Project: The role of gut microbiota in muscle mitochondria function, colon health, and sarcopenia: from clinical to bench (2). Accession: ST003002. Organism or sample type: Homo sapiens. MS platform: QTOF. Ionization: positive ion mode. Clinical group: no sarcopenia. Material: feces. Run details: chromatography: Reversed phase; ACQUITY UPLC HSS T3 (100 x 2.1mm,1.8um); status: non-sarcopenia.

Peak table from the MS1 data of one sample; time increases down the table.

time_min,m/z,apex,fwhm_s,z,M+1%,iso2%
1.69,924.011,1.4e3,204,-,-,-
1.69,269.150,8.4e2,6,-,-,-
1.69,390.177,7.2e2,7,-,-,-
1.69,150.055,7.0e2,5,-,-,-
1.70,199.144,2.8e2,3,-,-,-
1.71,116.071,1.1e3,7,-,-,-
1.71,190.107,9.1e2,4,-,-,-
1.71,225.122,7.0e2,8,-,-,-
1.71,281.113,4.6e2,3,-,-,-
1.71,185.129,4.3e2,7,-,-,-
1.71,270.147,2.7e2,4,-,-,-
1.71,122.096,2.7e2,6,-,-,-
1.71,295.138,2.5e2,2,-,-,-
1.71,140.093,1.0e3,4,-,-,-
1.71,255.144,7.2e2,6,-,-,-
1.71,177.103,5.8e2,11,-,-,-
1.71,98.061,5.6e2,5,-,-,-
1.71,212.023,4.4e2,4,-,-,-
1.71,142.098,4.0e2,9,-,-,-
1.71,196.046,2.8e2,4,-,-,-
1.72,245.982,1.4e3,5,-,-,-
1.72,171.981,8.7e2,5,-,-,-
1.72,215.139,8.1e2,8,-,-,-
1.72,303.039,5.2e2,3,-,-,-
1.72,231.170,4.5e2,5,-,-,-
1.72,56.966,4.4e2,6,-,-,-
1.72,263.113,4.3e2,3,-,-,-
1.72,413.250,4.1e2,4,-,-,-
1.72,177.013,4.0e2,3,-,-,-
1.72,235.109,2.8e2,3,-,-,-
1.72,96.962,2.5e2,6,-,-,-
1.73,152.986,1.4e3,4,-,-,-
1.73,267.134,6.1e2,16,-,-,-
1.73,231.017,4.9e2,3,-,-,-
1.73,210.135,4.7e2,3,-,-,-
1.73,144.102,4.3e2,5,-,-,-
1.73,241.117,3.7e2,3,-,-,-
1.73,265.117,3.7e2,5,-,-,-
1.73,74.061,3.5e2,4,-,-,-
1.73,222.007,3.2e2,9,-,-,-
